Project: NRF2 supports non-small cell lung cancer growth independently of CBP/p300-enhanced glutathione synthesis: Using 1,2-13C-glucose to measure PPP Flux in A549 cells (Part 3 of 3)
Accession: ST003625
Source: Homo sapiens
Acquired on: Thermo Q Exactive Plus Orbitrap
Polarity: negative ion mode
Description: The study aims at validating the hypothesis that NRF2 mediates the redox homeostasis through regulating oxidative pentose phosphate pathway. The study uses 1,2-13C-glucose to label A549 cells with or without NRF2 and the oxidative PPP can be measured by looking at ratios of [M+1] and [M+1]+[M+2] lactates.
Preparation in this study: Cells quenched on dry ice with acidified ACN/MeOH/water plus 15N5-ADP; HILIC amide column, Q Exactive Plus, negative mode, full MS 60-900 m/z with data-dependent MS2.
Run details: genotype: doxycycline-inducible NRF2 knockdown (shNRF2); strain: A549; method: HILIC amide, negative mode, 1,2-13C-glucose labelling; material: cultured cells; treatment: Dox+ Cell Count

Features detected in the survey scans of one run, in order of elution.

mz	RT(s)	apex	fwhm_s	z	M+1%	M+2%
159.040	244	3.9e5	2	-	-	-
168.989	245	3.6e6	4	1	4	-
203.017	245	3.1e6	4	1	8	-
125.017	245	6.9e5	3	-	-	-
117.018	245	4.6e5	3	-	-	-
94.979	245	3.9e5	13	-	-	-
235.981	245	3.3e5	4	-	-	-
83.024	245	4.2e5	6	-	-	-
140.985	245	3.2e5	8	-	-	-
212.979	245	1.3e6	7	1	5	-
255.233	245	1.2e6	31	-	-	-
138.039	245	9.0e5	4	-	-	-
105.018	245	6.8e5	5	-	-	-
209.004	245	6.7e5	7	-	-	-
179.037	245	6.6e5	7	-	-	-
158.911	245	3.8e5	7	-	-	-
155.001	246	1.6e6	13	1	5	15
75.007	246	1.3e6	3	1	7	-
172.957	246	8.6e5	5	-	-	-
73.028	246	4.5e5	21	-	-	-
247.043	246	3.8e5	3	-	-	-
294.053	246	3.1e5	2	-	-	-
220.007	246	1.5e6	3	1	6	-
283.264	246	8.6e5	14	1	24	-
158.938	246	4.8e5	3	-	-	-
125.899	246	4.1e5	3	-	-	-
168.989	246	4.1e6	3	-	-	-
119.016	246	1.6e6	4	-	-	-
123.901	246	1.1e6	4	-	-	-
61.987	246	1.1e6	4	-	-	-
116.927	246	6.5e5	7	-	-	-
82.953	246	4.4e5	4	-	-	-
293.049	246	2.1e6	3	-	-	-
116.933	246	8.4e5	7	-	-	-
196.994	246	4.8e5	4	-	-	-
291.008	246	4.8e5	4	-	-	-
102.055	247	3.8e6	2	1	6	-
91.030	247	3.0e6	8	-	-	-
171.102	247	4.3e5	14	-	-	-
260.075	247	4.2e5	2	-	-	-
128.034	247	3.4e5	8	-	-	-
305.023	247	6.7e5	5	-	-	-
114.055	247	5.2e6	2	-	-	-
61.017	247	4.2e6	3	-	-	-
217.033	247	2.6e6	5	1	10	-
309.023	247	7.3e5	5	-	-	-
150.048	247	6.3e5	6	-	-	-
170.043	247	4.8e5	2	-	-	-
112.984	248	3.1e6	2	-	-	-
142.019	248	2.9e6	8	-	-	-
149.045	248	1.9e6	6	-	-	-
218.991	248	3.7e5	2	-	-	-
151.051	248	3.1e5	6	-	-	-
213.149	248	3.1e5	15	-	-	-
215.014	248	3.1e5	8	-	-	-
65.013	248	1.8e6	18	-	-	-
184.058	248	9.2e5	2	-	-	-
197.093	248	3.1e5	2	-	-	-
233.007	248	8.6e5	4	1	11	-
141.010	248	5.5e5	7	-	-	-
141.070	248	5.4e5	6	-	-	-
156.982	248	5.3e5	3	-	-	-
403.000	248	3.5e5	2	-	-	-
200.032	248	4.7e5	2	-	-	-
238.994	249	3.6e6	4	-	-	-
420.933	249	1.8e6	4	1	12	21
338.969	249	8.0e5	4	-	-	-
132.945	249	6.2e5	3	-	-	-
167.020	249	5.6e5	2	-	-	-
130.957	249	4.2e5	4	-	-	-
434.948	249	3.6e6	3	1	11	22
532.925	249	1.3e6	3	1	18	33
630.903	249	5.6e5	3	1	17	-
616.887	249	3.9e5	3	-	-	-
89.023	249	3.2e6	1	-	-	-
548.899	249	1.8e6	2	1	15	36
212.033	249	3.3e5	3	-	-	-
240.992	249	3.0e5	5	-	-	-
61.017	250	4.3e6	2	-	-	-
114.055	250	3.9e6	2	-	-	-
436.906	250	3.1e6	3	1	10	31
322.955	250	2.3e6	4	1	10	14
240.952	250	2.0e6	3	1	7	15
224.978	250	1.2e6	4	-	-	-
534.884	250	1.2e6	3	1	16	39
324.914	250	1.1e6	3	-	-	-
422.891	250	8.4e5	3	1	12	28
646.877	250	6.8e5	2	1	25	40
139.975	250	5.5e5	3	-	-	-
632.861	250	5.0e5	2	-	-	-
518.909	250	8.9e5	3	1	17	-
61.017	250	4.3e6	1	-	-	-
247.050	250	6.3e5	2	-	-	-
91.030	251	2.0e6	4	-	-	-
245.043	251	1.9e6	2	-	-	-
140.962	251	6.1e5	2	-	-	-
308.940	251	5.0e5	4	-	-	-
406.917	251	4.5e5	4	-	-	-
227.201	251	4.1e5	16	-	-	-
311.296	251	3.5e5	29	-	-	-
89.023	251	3.5e6	2	-	-	-
516.951	251	5.1e5	4	-	-	-
221.030	251	4.6e5	2	-	-	-
502.936	251	4.6e5	2	-	-	-
267.091	251	3.7e5	14	-	-	-
217.003	251	3.6e5	11	-	-	-
418.974	251	1.5e6	4	1	14	16
404.959	251	9.8e5	2	1	12	15
205.989	252	2.5e6	1	-	-	-
254.988	252	9.8e5	1	-	-	-
191.973	252	6.4e5	1	-	-	-
500.977	252	6.4e5	2	-	-	-
203.017	252	5.4e5	1	-	-	-
486.962	252	4.2e5	1	-	-	-
63.961	252	2.9e6	1	-	-	-
306.981	252	2.3e6	2	-	-	-
369.996	252	1.2e6	1	-	-	-
437.983	252	6.5e5	2	-	-	-
287.993	252	5.3e5	1	-	-	-
374.969	252	5.1e5	2	-	-	-
582.980	252	4.7e5	1	-	-	-
292.966	252	4.6e5	2	-	-	-
355.980	252	4.3e5	1	-	-	-
519.986	252	4.0e5	2	-	-	-
568.965	252	3.0e5	1	-	-	-
388.985	252	2.2e6	2	1	12	-
451.999	252	1.1e6	1	-	-	-
534.002	252	6.2e5	1	-	-	-
616.005	252	5.3e5	2	-	-	-
456.972	252	4.7e5	1	-	-	-
294.982	252	3.6e5	2	-	-	-
470.988	252	1.7e6	2	1	12	-
552.991	252	1.4e6	2	-	-	-
321.017	252	1.2e6	2	-	-	-
64.969	252	1.0e6	2	-	-	-
241.010	252	5.5e5	1	-	-	-
407.994	252	4.7e5	1	-	-	-
716.996	252	4.6e5	1	-	-	-
325.991	252	4.5e5	1	-	-	-
485.003	253	3.9e6	2	1	12	-
340.006	253	3.6e6	2	-	-	-
422.009	253	3.5e6	2	1	7	-
567.007	253	2.5e6	2	1	22	-
504.013	253	2.5e6	1	-	-	-
258.003	253	1.7e6	2	-	-	-
403.020	253	1.7e6	1	-	-	-
124.006	253	1.5e6	2	-	-	-
145.964	253	1.3e6	2	-	-	-
485.023	253	1.1e6	1	-	-	-
634.994	253	9.3e5	2	-	-	-
266.032	253	9.0e5	2	-	-	-
567.027	253	8.0e5	1	-	-	-
668.019	253	7.1e5	1	-	-	-
731.012	253	5.1e5	2	-	-	-
131.949	253	4.1e5	2	-	-	-
274.015	253	4.0e5	2	-	-	-
471.007	253	3.0e5	1	-	-	-
600.031	253	4.0e6	2	1	22	-
682.035	253	2.2e6	2	1	16	-
217.032	253	1.9e6	5	1	15	-
141.068	253	1.8e6	1	-	-	-
649.009	253	1.5e6	2	-	-	-
586.015	253	1.5e6	2	-	-	-
764.037	253	8.1e5	1	-	-	-
141.000	253	7.4e5	3	-	-	-
141.026	253	6.7e5	1	-	-	-
262.976	253	6.6e5	2	-	-	-
206.010	253	6.3e5	2	-	-	-
222.914	253	5.0e5	4	-	-	-
750.023	253	4.2e5	1	-	-	-
115.030	253	4.0e5	2	-	-	-
140.963	253	5.1e6	3	-	-	-
304.854	253	8.2e5	3	-	-	-
171.027	253	5.6e5	11	-	-	-
194.988	254	2.3e6	5	-	-	-
386.784	254	7.7e5	3	-	-	-
426.982	254	7.2e5	4	-	-	-
280.979	254	6.9e5	3	-	-	-
79.450	254	6.4e5	4	-	-	-
68.781	254	6.1e5	2	-	-	-
468.706	254	5.1e5	3	-	-	-
196.059	254	3.5e5	3	-	-	-
219.042	254	1.5e6	2	-	-	-
687.008	254	1.4e6	9	-	-	-
82.002	254	6.7e5	2	-	-	-
118.968	254	6.4e5	4	-	-	-
246.059	254	6.7e5	2	-	-	-
508.985	254	5.8e5	5	-	-	-
155.031	254	5.7e5	4	-	-	-
64.452	254	3.6e5	2	-	-	-
292.011	254	4.3e6	22	-	-	-
605.005	254	2.7e6	10	-	-	-
691.089	254	1.0e6	2	-	-	-
362.045	254	9.0e5	2	-	-	-
344.979	254	7.4e5	7	-	-	-
526.051	254	5.2e5	1	-	-	-
703.028	254	3.8e5	5	-	-	-
784.030	254	3.7e5	3	-	-	-
484.040	255	4.5e6	2	-	-	-
744.066	255	3.6e6	2	-	-	-
